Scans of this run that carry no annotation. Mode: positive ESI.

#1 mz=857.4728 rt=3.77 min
133.0902 ... 1
215.1275 ... 2
216.1302 ... 1
259.1567 ... 1
303.1786 ... 1
437.1788 ... 1
465.2372 ... 1
469.2332 ... 1
836.4987 ... 1
853.5171 ... 3
854.4361 ... 1
854.5198 ... 2
855.4016 ... 1
855.4615 ... 1
855.5141 ... 1
857.4705 ... 100

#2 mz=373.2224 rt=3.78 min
79.0533 ... 12
83.0613 ... 9
97.1109 ... 15
123.0826 ... 10
125.0936 ... 20
129.0919 ... 9
135.0798 ... 10
139.0762 ... 18
141.0592 ... 9
165.0865 ... 10
171.0935 ... 9
172.1266 ... 10
178.0462 ... 9
182.0736 ... 10
183.1461 ... 14
184.0737 ... 9
189.0890 ... 11
191.1123 ... 9
194.1176 ... 12
199.1310 ... 16
210.1178 ... 13
215.0930 ... 10
218.1149 ... 8
225.1483 ... 10
259.0857 ... 9
277.1466 ... 13
291.1915 ... 14
292.1646 ... 12
299.1838 ... 9
302.1458 ... 9
309.2045 ... 12
328.1546 ... 10
337.2039 ... 15
344.6588 ... 11
371.1909 ... 33
373.2189 ... 100

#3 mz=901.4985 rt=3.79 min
133.0868 ... 1
215.1293 ... 2
216.1317 ... 1
415.2352 ... 1
451.2206 ... 1
880.5201 ... 2
897.4865 ... 1
897.5414 ... 4
898.5354 ... 3
899.4852 ... 2
899.5684 ... 1
901.4987 ... 100

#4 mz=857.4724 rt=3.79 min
133.0875 ... 2
167.0648 ... 1
181.0510 ... 1
201.1181 ... 1
215.1278 ... 5
216.1280 ... 2
219.1469 ... 1
233.1316 ... 1
259.1518 ... 2
270.1157 ... 1
305.0898 ... 1
367.1674 ... 1
367.1928 ... 1
402.1401 ... 1
403.1404 ... 1
413.2060 ... 2
426.2267 ... 1
450.2534 ... 1
451.2738 ... 1
477.2430 ... 1
483.2651 ... 1
537.2982 ... 1
557.2629 ... 1
669.3627 ... 1
671.3656 ... 1
714.2952 ... 1
741.2065 ... 1
790.3170 ... 1
836.4910 ... 1
853.5380 ... 4
854.2938 ... 1
854.5074 ... 3
855.3632 ... 1
855.4662 ... 1
855.4990 ... 1
857.4708 ... 100

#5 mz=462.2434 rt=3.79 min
89.0593 ... 13
90.0603 ... 3
98.1027 ... 3
121.0620 ... 5
139.0745 ... 3
145.0989 ... 3
151.0806 ... 3
153.0901 ... 3
161.0536 ... 3
163.0315 ... 3
177.1093 ... 3
189.0437 ... 6
207.0542 ... 4
215.1261 ... 26
233.0728 ... 4
233.1133 ... 3
269.1373 ... 8
275.1551 ... 3
277.1310 ... 3
305.1581 ... 3
321.1554 ... 4
335.1759 ... 3
365.1879 ... 3
374.1860 ... 5
374.6930 ... 12
376.2074 ... 5
376.7132 ... 3
391.2465 ... 3
420.7369 ... 3
442.2448 ... 19
442.7516 ... 11
447.2375 ... 4
459.2523 ... 38
459.7383 ... 21
460.2534 ... 18
462.2446 ... 100

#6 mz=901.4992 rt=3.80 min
123.0431 ... 1
177.1120 ... 1
215.1276 ... 3
303.1801 ... 1
713.3965 ... 1
880.5084 ... 1
881.5199 ... 1
897.5426 ... 5
898.4814 ... 1
898.5506 ... 2
899.4957 ... 1
899.5566 ... 1
901.4976 ... 100

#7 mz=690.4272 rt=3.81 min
136.0748 ... 6
139.1108 ... 6
153.0881 ... 6
155.0645 ... 9
158.0667 ... 5
164.1091 ... 6
167.0685 ... 10
173.0974 ... 7
215.1269 ... 100
216.1376 ... 13
228.0649 ... 9
241.1515 ... 8
259.1536 ... 22
277.0836 ... 6
286.0871 ... 6
303.1793 ... 8
308.1782 ... 6
311.1834 ... 8
380.2399 ... 11
393.1281 ... 6
430.2053 ... 6
440.2587 ... 6
450.7487 ... 6
489.1123 ... 7
504.1909 ... 7
507.2717 ... 7
538.1732 ... 6
645.3705 ... 8
655.3429 ... 7
655.3883 ... 19
673.4068 ... 18
687.3600 ... 18
688.2194 ... 9
688.3334 ... 10
688.4272 ... 7
690.4316 ... 96

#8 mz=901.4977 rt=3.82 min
101.0616 ... 1
119.0897 ... 1
133.0833 ... 1
167.0796 ... 1
213.0874 ... 1
215.1288 ... 4
259.1558 ... 1
262.1792 ... 1
277.1689 ... 1
347.2031 ... 1
351.1835 ... 1
375.1526 ... 1
413.2203 ... 1
423.1578 ... 1
431.1856 ... 1
450.2095 ... 1
451.2101 ... 1
455.2372 ... 1
469.1733 ... 1
501.2144 ... 1
509.2083 ... 1
515.2437 ... 1
667.2211 ... 1
674.6901 ... 1
713.3858 ... 1
813.4304 ... 1
840.3365 ... 1
862.5001 ... 1
880.5193 ... 1
896.5206 ... 1
897.4797 ... 1
897.5475 ... 4
898.5640 ... 3
899.4825 ... 1
899.5563 ... 1
901.4980 ... 100

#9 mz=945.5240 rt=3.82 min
89.0586 ... 1
133.0848 ... 1
215.1297 ... 3
216.0096 ... 1
216.1282 ... 1
356.1154 ... 1
399.0350 ... 1
475.2448 ... 1
757.4211 ... 1
758.4248 ... 1
940.5514 ... 1
941.5773 ... 6
942.5131 ... 1
942.5731 ... 2
943.5043 ... 1
943.5856 ... 1
945.5250 ... 100

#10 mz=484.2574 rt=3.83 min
87.0430 ... 2
89.0602 ... 10
117.0518 ... 1
121.0737 ... 3
125.0941 ... 2
133.0848 ... 7
171.1023 ... 3
177.1133 ... 4
189.1131 ... 6
197.1175 ... 1
215.1282 ... 14
216.1262 ... 2
229.1438 ... 10
259.1553 ... 2
260.1589 ... 2
273.1519 ... 1
299.1421 ... 1
303.1818 ... 2
323.1701 ... 2
347.1873 ... 1
363.1743 ... 1
388.2123 ... 2
396.2015 ... 2
398.2231 ... 3
420.2431 ... 3
442.2474 ... 2
449.2751 ... 4
464.2588 ... 19
464.7598 ... 13
465.2595 ... 2
467.2845 ... 2
473.2744 ... 2
481.2487 ... 33
481.7486 ... 19
482.2520 ... 7
484.2562 ... 100

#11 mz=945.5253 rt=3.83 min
133.0856 ... 3
167.0633 ... 1
177.1133 ... 1
215.1264 ... 2
216.1312 ... 2
237.0865 ... 1
259.1554 ... 1
271.1511 ... 1
273.1339 ... 1
303.1803 ... 1
321.1158 ... 1
325.0990 ... 1
328.1299 ... 1
377.1356 ... 1
404.9131 ... 1
435.2589 ... 1
483.2054 ... 1
516.6223 ... 1
539.2438 ... 1
622.0538 ... 1
757.4208 ... 1
758.4194 ... 1
897.5005 ... 1
924.5518 ... 1
925.5585 ... 1
941.5685 ... 7
942.5634 ... 3
943.5060 ... 1
943.5573 ... 1
945.5225 ... 100

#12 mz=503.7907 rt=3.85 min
87.0431 ... 15
89.0599 ... 37
102.0675 ... 11
125.0974 ... 13
131.0730 ... 10
133.0839 ... 18
136.0836 ... 10
151.0697 ... 10
185.1133 ... 13
189.0415 ... 13
189.1094 ... 24
197.1113 ... 9
215.1266 ... 70
216.1296 ... 14
221.1429 ... 14
233.0697 ... 12
279.1619 ... 9
295.1642 ... 11
323.1755 ... 10
347.1417 ... 11
359.2159 ... 10
387.1908 ... 9
389.2013 ... 9
420.2368 ... 28
442.7449 ... 18
449.2346 ... 10
464.2657 ... 12
464.7585 ... 9
483.7973 ... 13
486.2744 ... 100
486.7715 ... 57
487.2773 ... 22
495.2734 ... 18
500.7718 ... 9
501.2592 ... 11
501.2989 ... 16

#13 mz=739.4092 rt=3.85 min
113.0960 ... 2
135.0796 ... 2
154.0929 ... 2
158.0856 ... 2
168.0709 ... 3
215.1313 ... 2
224.0773 ... 2
228.1372 ... 2
245.1469 ... 4
249.0589 ... 3
252.0949 ... 3
259.1540 ... 2
272.0756 ... 2
279.1667 ... 3
307.0941 ... 2
313.1420 ... 2
321.2069 ... 3
334.1794 ... 2
335.2207 ... 3
365.1964 ... 2
371.1673 ... 2
400.1764 ... 2
419.2562 ... 2
434.7517 ... 2
435.2558 ... 3
475.1432 ... 3
569.2567 ... 2
572.5822 ... 3
732.3048 ... 2
735.3700 ... 2
735.4427 ... 2
736.3883 ... 5
736.4524 ... 8
737.3331 ... 3
737.4042 ... 8
739.4100 ... 100

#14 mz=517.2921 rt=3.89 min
87.0429 ... 11
89.0604 ... 12
121.0744 ... 17
125.0957 ... 23
133.0847 ... 50
171.1061 ... 13
177.1109 ... 21
181.0822 ... 12
189.1125 ... 17
215.1274 ... 100
216.1310 ... 13
221.1535 ... 15
249.1352 ... 12
251.1419 ... 13
273.1522 ... 14
290.1946 ... 12
295.1713 ... 16
303.1806 ... 19
327.2270 ... 11
347.2003 ... 20
365.2198 ... 12
367.1959 ... 11
398.7254 ... 15
437.2283 ... 13
442.7413 ... 31
463.3052 ... 13
464.2589 ... 23
481.2900 ... 11
497.2938 ... 23
498.2957 ... 13
501.2753 ... 12
508.2869 ... 92
508.7859 ... 65
509.3255 ... 12
514.2538 ... 29
515.2787 ... 31

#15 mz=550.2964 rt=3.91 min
85.0645 ... 2
89.0572 ... 4
133.0850 ... 10
145.0177 ... 2
171.1004 ... 2
177.1145 ... 2
189.1080 ... 2
196.0817 ... 2
215.1277 ... 23
216.1286 ... 5
229.1223 ... 3
233.0722 ... 2
251.0786 ... 3
261.1289 ... 3
271.1527 ... 2
303.1826 ... 2
335.1878 ... 2
376.2140 ... 2
411.7626 ... 2
437.2273 ... 2
440.2387 ... 2
454.2571 ... 2
455.2629 ... 2
464.2670 ... 3
530.3033 ... 15
530.8027 ... 13
531.3040 ... 5
533.3032 ... 2
537.2901 ... 2
539.3008 ... 3
539.7967 ... 2
547.2965 ... 32
547.7969 ... 12
548.3093 ... 10
548.7958 ... 2
550.2957 ... 100

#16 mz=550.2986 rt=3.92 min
89.0605 ... 11
101.0590 ... 2
125.0985 ... 4
133.0856 ... 23
145.0869 ... 4
171.1024 ... 6
177.1101 ... 3
187.1123 ... 2
189.0331 ... 2
189.0788 ... 3
189.1142 ... 4
197.1179 ... 2
199.1313 ... 2
215.1280 ... 38
216.1290 ... 6
221.1457 ... 2
229.1154 ... 2
259.1627 ... 3
303.1861 ... 5
323.1747 ... 3
347.2022 ... 2
393.2256 ... 2
420.2350 ... 3
442.2491 ... 2
454.2583 ... 3
460.2823 ... 3
465.2565 ... 2
530.2960 ... 21
530.8018 ... 12
537.3141 ... 2
539.2999 ... 3
541.3335 ... 4
547.2948 ... 35
547.7985 ... 7
548.3090 ... 19
550.2971 ... 100

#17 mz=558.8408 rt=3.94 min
89.0606 ... 14
119.0859 ... 8
125.0608 ... 13
125.0954 ... 11
133.0849 ... 31
135.1140 ... 12
141.0898 ... 8
143.1092 ... 7
177.1127 ... 8
199.1318 ... 19
215.1275 ... 100
216.1333 ... 19
221.1368 ... 8
232.1327 ... 9
247.1358 ... 8
259.1511 ... 11
295.1614 ... 10
303.1856 ... 11
323.1760 ... 7
373.1936 ... 7
408.7566 ... 8
420.2291 ... 11
464.2674 ... 8
477.2646 ... 8
508.8261 ... 8
525.2963 ... 8
538.2926 ... 10
541.3291 ... 17
549.8346 ... 15
550.3362 ... 13
550.8282 ... 9
552.3116 ... 56
552.8096 ... 15
556.2894 ... 31
556.7925 ... 9
557.2878 ... 67

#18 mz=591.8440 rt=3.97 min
89.0599 ... 35
121.0771 ... 6
125.0947 ... 6
133.0867 ... 22
143.1062 ... 6
171.0986 ... 12
177.1116 ... 17
189.0437 ... 5
189.1121 ... 8
197.1201 ... 7
215.1264 ... 100
221.1367 ... 5
237.1482 ... 5
239.1447 ... 5
241.1446 ... 5
277.1311 ... 6
303.1748 ... 13
317.1718 ... 5
321.1877 ... 6
351.2130 ... 5
387.2334 ... 6
419.2319 ... 5
455.2661 ... 5
481.2637 ... 7
530.3046 ... 6
563.3349 ... 12
574.3254 ... 34
574.8253 ... 7
581.3190 ... 6
583.3280 ... 10
583.8384 ... 14
585.8510 ... 7
588.3271 ... 9
589.2896 ... 14
589.8427 ... 5
590.3008 ... 10

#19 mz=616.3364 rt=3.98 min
89.0596 ... 12
125.0949 ... 4
133.0834 ... 5
177.1128 ... 4
189.0441 ... 4
189.1137 ... 6
204.9719 ... 4
215.1273 ... 35
216.1283 ... 6
227.9242 ... 4
228.9064 ... 4
229.1472 ... 6
229.9204 ... 4
245.9376 ... 6
248.9154 ... 5
267.9407 ... 5
269.9370 ... 5
287.9491 ... 6
291.9353 ... 4
331.9553 ... 9
351.9682 ... 4
393.9685 ... 10
413.9741 ... 4
475.9907 ... 4
477.9855 ... 7
540.0080 ... 11
558.0125 ... 4
596.3395 ... 13
596.8406 ... 13
605.3407 ... 8
606.3509 ... 5
613.3258 ... 24
613.8467 ... 15
614.3358 ... 13
614.8270 ... 7
616.3366 ... 100

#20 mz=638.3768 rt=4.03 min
89.0609 ... 13
133.0866 ... 42
157.0941 ... 8
175.1038 ... 8
177.1107 ... 9
183.1403 ... 12
199.1289 ... 12
215.0940 ... 11
215.1292 ... 71
259.1432 ... 8
267.1705 ... 8
277.0921 ... 9
303.1854 ... 9
323.1503 ... 8
327.2071 ... 8
333.2012 ... 12
374.2101 ... 9
377.1661 ... 10
421.1829 ... 8
433.2189 ... 8
461.2584 ... 9
471.7514 ... 9
527.8054 ... 9
537.2889 ... 8
547.2902 ... 12
564.3286 ... 9
593.3131 ... 9
596.3374 ... 9
618.3554 ... 10
618.8492 ... 16
629.2351 ... 10
629.3697 ... 8
635.3572 ... 100
635.4462 ... 11
635.8749 ... 17
636.3739 ... 65

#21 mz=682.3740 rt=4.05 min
89.0596 ... 22
163.1128 ... 7
167.0697 ... 7
174.0702 ... 6
177.1114 ... 11
184.0736 ... 7
199.1329 ... 17
215.1302 ... 46
221.1409 ... 6
227.1292 ... 6
235.1451 ... 9
259.1529 ... 8
309.1522 ... 6
324.1930 ... 5
353.2318 ... 14
372.2176 ... 6
393.1880 ... 9
411.1767 ... 5
435.2400 ... 6
451.2143 ... 6
506.3001 ... 6
508.8070 ... 6
633.3769 ... 6
640.3508 ... 6
647.3588 ... 6
662.3959 ... 6
662.4144 ... 7
671.3874 ... 16
671.8804 ... 9
673.4021 ... 11
673.8743 ... 5
679.3873 ... 66
679.9049 ... 40
680.3000 ... 13
680.3946 ... 44
682.3763 ... 100

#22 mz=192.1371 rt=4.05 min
119.0487 ... 67
120.0390 ... 6
121.0994 ... 10
131.0602 ... 5
149.9431 ... 8
150.0715 ... 15
163.1064 ... 7
175.0746 ... 10
192.1368 ... 100

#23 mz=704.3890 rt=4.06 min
127.0760 ... 10
133.0885 ... 15
139.1206 ... 8
189.0425 ... 10
191.0798 ... 10
215.1259 ... 48
216.1301 ... 13
225.1124 ... 9
229.1433 ... 11
261.1015 ... 10
283.1755 ... 8
324.1188 ... 11
335.1800 ... 11
382.7177 ... 9
389.7248 ... 8
415.2175 ... 9
442.2277 ... 11
455.2528 ... 8
581.3088 ... 8
607.3054 ... 8
669.4064 ... 8
684.4005 ... 12
684.9026 ... 8
685.4014 ... 19
686.3105 ... 9
688.6924 ... 9
693.4067 ... 12
693.8766 ... 11
693.9163 ... 9
700.8517 ... 9
701.3489 ... 13
701.3835 ... 30
701.9056 ... 44
702.3023 ... 11
702.4138 ... 61
704.3929 ... 100

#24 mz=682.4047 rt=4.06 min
87.0452 ... 9
89.0614 ... 16
121.0782 ... 11
133.0846 ... 24
177.1156 ... 30
189.1135 ... 9
199.1307 ... 23
211.1331 ... 9
215.1273 ... 50
216.1253 ... 9
287.1504 ... 9
299.1476 ... 8
321.1607 ... 10
329.1262 ... 13
335.1822 ... 8
349.1901 ... 9
351.2173 ... 8
433.2415 ... 8
444.7654 ... 8
507.2375 ... 9
514.8055 ... 8
523.2276 ... 8
595.3688 ... 8
607.3157 ... 9
612.3135 ... 9
622.3758 ... 9
662.3732 ... 11
662.8729 ... 9
663.3666 ... 9
671.3746 ... 10
673.3992 ... 16
673.8990 ... 9
679.3859 ... 100
679.8900 ... 35
680.3999 ... 50
680.8652 ... 12

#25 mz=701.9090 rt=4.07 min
89.0609 ... 48
117.0978 ... 20
133.0840 ... 39
138.1400 ... 13
177.1083 ... 14
184.1032 ... 14
185.0466 ... 15
209.0815 ... 19
215.1281 ... 100
227.1261 ... 13
229.1203 ... 13
241.1454 ... 15
249.1540 ... 20
260.1540 ... 13
284.1452 ... 14
317.0465 ... 13
327.1617 ... 16
335.1790 ... 13
353.9983 ... 13
367.0705 ... 13
369.2109 ... 13
371.1367 ... 13
382.1367 ... 14
390.2129 ... 15
391.2188 ... 14
410.2314 ... 16
444.2691 ... 16
463.2396 ... 16
499.2361 ... 20
658.9053 ... 14
682.4174 ... 13
699.2820 ... 14
699.3271 ... 26
699.3674 ... 39
700.3243 ... 19
701.9061 ... 49

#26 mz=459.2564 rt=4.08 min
88.0508 ... 2
89.0597 ... 8
97.1000 ... 3
103.0758 ... 3
123.0810 ... 2
136.0903 ... 4
149.0971 ... 3
167.1107 ... 5
177.1118 ... 3
183.0963 ... 3
195.9273 ... 2
204.0329 ... 3
221.0779 ... 3
225.1206 ... 3
227.1250 ... 4
238.1473 ... 3
253.1480 ... 3
293.1269 ... 2
302.1818 ... 3
310.1167 ... 3
327.1530 ... 3
347.1873 ... 3
362.1014 ... 2
362.2424 ... 3
369.1800 ... 3
416.2677 ... 2
425.2556 ... 7
439.2640 ... 3
440.2738 ... 3
441.2438 ... 5
441.2878 ... 3
443.2582 ... 7
456.7313 ... 3
457.1898 ... 4
457.2581 ... 8
459.2558 ... 100

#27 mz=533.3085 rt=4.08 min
89.0605 ... 89
97.0857 ... 28
114.0731 ... 36
125.1030 ... 26
128.0900 ... 27
133.0871 ... 56
177.1115 ... 35
183.0998 ... 27
185.0522 ... 26
199.1353 ... 28
205.1416 ... 27
208.0900 ... 30
211.0315 ... 30
223.1728 ... 26
229.1413 ... 38
231.0988 ... 38
247.1290 ... 28
269.1416 ... 72
303.1837 ... 29
309.0375 ... 25
374.1912 ... 37
419.2153 ... 32
479.2053 ... 35
503.2337 ... 29
511.2416 ... 31
515.2904 ... 44
515.7947 ... 52
517.3071 ... 32
519.2715 ... 27
519.3179 ... 25
530.2353 ... 35
530.2901 ... 59
531.2131 ... 30
531.2519 ... 100
531.3022 ... 99
531.3704 ... 33

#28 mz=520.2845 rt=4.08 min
89.0578 ... 12
97.0996 ... 7
109.0992 ... 9
128.0519 ... 7
133.1025 ... 7
135.0835 ... 10
153.0849 ... 14
163.1107 ... 7
192.1126 ... 15
199.1332 ... 43
225.0795 ... 10
233.0651 ... 8
235.0995 ... 12
237.1559 ... 8
267.1373 ... 8
293.1338 ... 8
310.1263 ... 7
337.2064 ... 8
341.1124 ... 11
362.1611 ... 7
377.3423 ... 7
388.1878 ... 7
388.8393 ... 7
412.2259 ... 9
414.2116 ... 8
437.2368 ... 8
439.1314 ... 8
451.3153 ... 8
494.2735 ... 12
500.2639 ... 7
506.2580 ... 8
517.2769 ... 35
517.7810 ... 15
518.2918 ... 18
518.3558 ... 11
520.2850 ... 100

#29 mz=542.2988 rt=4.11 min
81.0712 ... 12
89.0592 ... 40
93.0693 ... 15
133.0832 ... 24
155.1021 ... 18
168.1283 ... 16
184.0732 ... 20
189.1250 ... 12
196.1097 ... 12
198.0945 ... 12
199.1279 ... 18
200.1362 ... 14
211.1286 ... 13
227.1661 ... 13
235.1293 ... 14
261.1800 ... 11
269.1479 ... 11
327.1419 ... 16
337.1869 ... 11
365.1850 ... 11
387.2007 ... 19
430.1677 ... 11
460.2838 ... 11
471.1856 ... 12
481.2773 ... 11
491.2649 ... 14
521.2778 ... 11
522.2871 ... 18
538.8674 ... 12
539.2855 ... 37
539.3527 ... 19
540.2798 ... 16
540.3129 ... 16
540.3406 ... 14
540.7859 ... 16
542.2951 ... 100

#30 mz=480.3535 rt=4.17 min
83.0478 ... 57
123.0418 ... 53
133.0885 ... 54
165.1259 ... 46
179.1270 ... 33
185.0849 ... 31
197.1360 ... 33
199.1346 ... 100
203.0342 ... 32
203.1050 ... 38
211.1329 ... 54
213.1398 ... 33
223.0930 ... 35
223.1294 ... 44
239.1330 ... 35
239.1675 ... 80
249.0771 ... 29
254.1180 ... 33
258.1059 ... 37
267.1204 ... 50
277.2157 ... 73
287.1867 ... 49
291.1215 ... 33
321.2410 ... 39
327.2126 ... 31
337.1357 ... 43
427.3059 ... 56
457.2008 ... 33
463.2630 ... 37
464.2027 ... 32
471.1800 ... 34
477.2340 ... 50
477.2726 ... 79
477.7570 ... 31
477.9290 ... 34
478.2975 ... 95

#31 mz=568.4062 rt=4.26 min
91.0569 ... 32
154.0935 ... 19
177.1112 ... 19
189.0931 ... 21
189.1140 ... 21
191.1060 ... 30
199.1348 ... 90
215.1274 ... 22
227.1272 ... 19
235.1354 ... 23
239.1648 ... 97
259.0825 ... 21
268.1709 ... 19
274.1330 ... 19
287.1955 ... 27
309.1695 ... 24
321.2457 ... 38
324.1417 ... 20
339.2530 ... 29
340.1271 ... 18
350.1627 ... 20
375.2406 ... 47
403.2156 ... 18
415.2679 ... 20
416.2728 ... 25
480.2221 ... 18
515.3609 ... 34
548.3362 ... 23
553.3091 ... 22
565.3347 ... 88
565.3738 ... 100
566.2966 ... 23
566.3357 ... 35
566.3845 ... 37
566.8041 ... 21
568.4102 ... 23

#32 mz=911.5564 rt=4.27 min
184.1406 ... 2
185.0933 ... 2
199.1298 ... 3
200.1322 ... 2
211.1404 ... 2
236.1300 ... 5
252.1181 ... 3
321.2400 ... 2
355.0955 ... 2
379.1983 ... 3
431.2409 ... 2
441.2868 ... 3
469.2308 ... 3
492.2389 ... 2
495.1884 ... 3
497.2409 ... 3
501.1522 ... 3
507.1714 ... 3
511.2503 ... 3
512.2555 ... 4
561.7603 ... 2
571.1853 ... 3
641.3251 ... 3
654.3533 ... 2
807.6790 ... 3
811.4612 ... 5
882.4843 ... 3
907.4816 ... 5
907.5726 ... 3
908.4428 ... 3
908.5256 ... 3
908.5996 ... 3
909.4711 ... 3
909.5466 ... 8
909.5988 ... 3
911.5526 ... 100

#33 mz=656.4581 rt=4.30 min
143.1044 ... 18
177.1146 ... 21
199.1320 ... 100
215.1254 ... 31
227.1284 ... 11
229.1318 ... 11
239.1672 ... 21
240.1766 ... 12
241.1952 ... 12
259.2047 ... 13
277.0883 ... 13
301.1763 ... 12
321.2387 ... 37
322.2453 ... 17
339.2488 ... 17
361.7055 ... 13
405.2740 ... 18
463.0993 ... 12
463.2948 ... 27
464.2923 ... 16
469.2729 ... 14
503.2785 ... 13
503.3268 ... 39
504.3274 ... 14
603.4150 ... 35
604.4175 ... 22
609.3369 ... 11
621.4021 ... 18
645.3627 ... 28
646.3703 ... 11
653.3016 ... 23
653.3693 ... 18
654.3403 ... 25
654.4090 ... 23
654.8341 ... 18
656.4595 ... 67

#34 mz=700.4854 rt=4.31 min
89.0611 ... 28
133.0828 ... 22
159.1183 ... 18
167.1054 ... 16
199.1357 ... 36
215.1350 ... 16
223.1438 ... 13
223.1693 ... 14
227.1352 ... 21
239.1630 ... 83
240.1712 ... 24
303.1304 ... 13
321.2439 ... 64
329.1649 ... 20
349.1949 ... 18
351.2050 ... 16
365.1962 ... 20
367.2011 ... 13
374.0627 ... 12
375.2025 ... 16
443.1920 ... 17
506.2123 ... 15
507.3145 ... 37
513.2733 ... 14
547.3520 ... 37
548.3417 ... 19
628.0566 ... 13
643.4078 ... 13
647.4420 ... 37
648.4277 ... 15
697.3818 ... 30
698.3456 ... 15
698.4064 ... 19
698.4530 ... 19
698.8881 ... 16
700.4908 ... 100

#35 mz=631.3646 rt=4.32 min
89.0586 ... 5
91.0587 ... 6
133.0856 ... 6
139.0737 ... 5
151.0746 ... 6
161.0417 ... 4
177.1122 ... 5
213.1071 ... 7
215.1297 ... 14
233.1199 ... 5
241.0916 ... 5
265.1354 ... 5
287.1203 ... 5
304.1935 ... 4
321.2477 ... 7
385.1790 ... 6
401.2472 ... 5
406.2269 ... 5
407.1863 ... 6
515.2539 ... 5
539.3351 ... 5
592.2919 ... 5
595.3662 ... 6
613.3387 ... 10
619.3033 ... 7
619.8184 ... 5
625.3220 ... 5
627.8383 ... 7
627.8792 ... 9
628.3241 ... 8
628.4025 ... 6
628.8469 ... 7
629.3373 ... 15
629.7679 ... 5
629.8370 ... 8
631.3666 ... 100

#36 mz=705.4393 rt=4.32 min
85.0615 ... 1
89.0606 ... 2
182.1337 ... 1
200.1359 ... 1
215.1281 ... 1
255.1658 ... 1
259.1448 ... 1
275.1469 ... 2
367.1840 ... 1
371.2251 ... 1
375.2016 ... 1
377.2403 ... 1
391.2096 ... 1
391.2397 ... 1
392.1962 ... 1
395.1765 ... 1
528.7957 ... 1
547.3089 ... 2
551.2808 ... 1
605.3470 ... 2
622.0145 ... 1
655.3961 ... 1
667.3734 ... 1
667.4589 ... 1
677.2735 ... 1
682.3983 ... 1
685.3376 ... 1
692.3972 ... 1
698.2304 ... 1
701.3768 ... 1
702.3431 ... 1
702.4020 ... 3
702.4772 ... 2
703.3801 ... 5
703.4254 ... 4
705.4381 ... 100

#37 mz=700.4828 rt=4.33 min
81.0741 ... 16
89.0596 ... 24
133.0960 ... 13
134.0899 ... 13
145.1056 ... 27
161.0957 ... 13
163.0401 ... 12
163.1107 ... 15
171.0991 ... 13
177.1145 ... 14
199.0369 ... 16
199.1347 ... 51
215.1302 ... 23
239.1624 ... 60
241.1472 ... 12
321.2396 ... 50
339.2607 ... 35
375.2032 ... 15
387.1806 ... 13
461.1904 ... 13
500.7648 ... 14
507.3110 ... 17
508.3119 ... 13
547.3422 ... 32
548.3533 ... 19
551.2703 ... 14
594.8301 ... 14
605.3480 ... 13
627.3127 ... 13
647.4290 ... 12
648.4426 ... 24
689.3594 ... 23
697.3312 ... 27
698.3328 ... 23
698.4312 ... 25
700.4810 ... 100

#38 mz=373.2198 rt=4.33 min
81.0711 ... 4
83.0867 ... 7
95.0767 ... 4
113.0617 ... 4
122.0402 ... 4
139.0007 ... 4
141.0189 ... 4
145.0602 ... 5
149.1313 ... 6
157.0997 ... 7
162.0774 ... 4
168.0734 ... 5
170.0918 ... 4
177.0551 ... 4
181.0154 ... 4
186.1116 ... 4
189.1125 ... 4
190.1659 ... 4
197.0677 ... 4
199.1474 ... 8
205.0994 ... 4
215.1341 ... 4
223.0586 ... 4
225.0859 ... 5
241.1631 ... 4
251.0658 ... 5
254.1239 ... 4
260.1015 ... 5
299.7217 ... 5
315.0850 ... 6
327.0732 ... 6
328.0966 ... 4
329.1540 ... 6
343.0764 ... 7
354.1964 ... 4
373.2200 ... 100

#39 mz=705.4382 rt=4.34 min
129.0899 ... 2
133.0848 ... 5
143.1088 ... 3
171.1029 ... 2
173.1023 ... 2
177.1036 ... 2
215.1198 ... 3
215.1360 ... 2
216.1786 ... 2
223.0952 ... 2
239.1610 ... 3
251.1609 ... 2
306.2054 ... 2
309.1780 ... 2
321.2491 ... 2
333.7067 ... 2
335.1934 ... 2
375.2108 ... 2
392.1875 ... 3
510.2417 ... 2
548.3413 ... 3
550.3286 ... 2
599.8305 ... 2
606.3481 ... 2
666.4428 ... 2
686.4068 ... 2
687.3287 ... 2
689.3626 ... 2
701.3365 ... 2
701.8770 ... 2
702.3738 ... 3
702.4984 ... 3
702.9061 ... 2
703.3862 ... 10
703.4165 ... 8
705.4417 ... 100

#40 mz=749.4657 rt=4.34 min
87.0420 ... 2
99.0439 ... 2
117.0697 ... 2
133.0826 ... 2
151.0517 ... 2
165.0654 ... 2
167.0690 ... 2
182.1207 ... 2
194.1082 ... 2
239.1317 ... 3
240.1712 ... 3
292.0954 ... 2
342.1560 ... 2
366.2692 ... 2
375.1844 ... 2
399.7450 ... 2
417.2210 ... 2
421.2081 ... 2
439.2577 ... 2
469.2315 ... 2
514.6627 ... 2
566.7390 ... 2
572.6785 ... 2
587.2910 ... 2
591.3434 ... 2
631.3483 ... 2
649.3646 ... 2
656.2758 ... 2
717.3532 ... 2
745.3817 ... 2
746.3402 ... 3
746.3980 ... 2
747.1719 ... 2
747.4034 ... 5
747.4374 ... 5
749.4654 ... 100
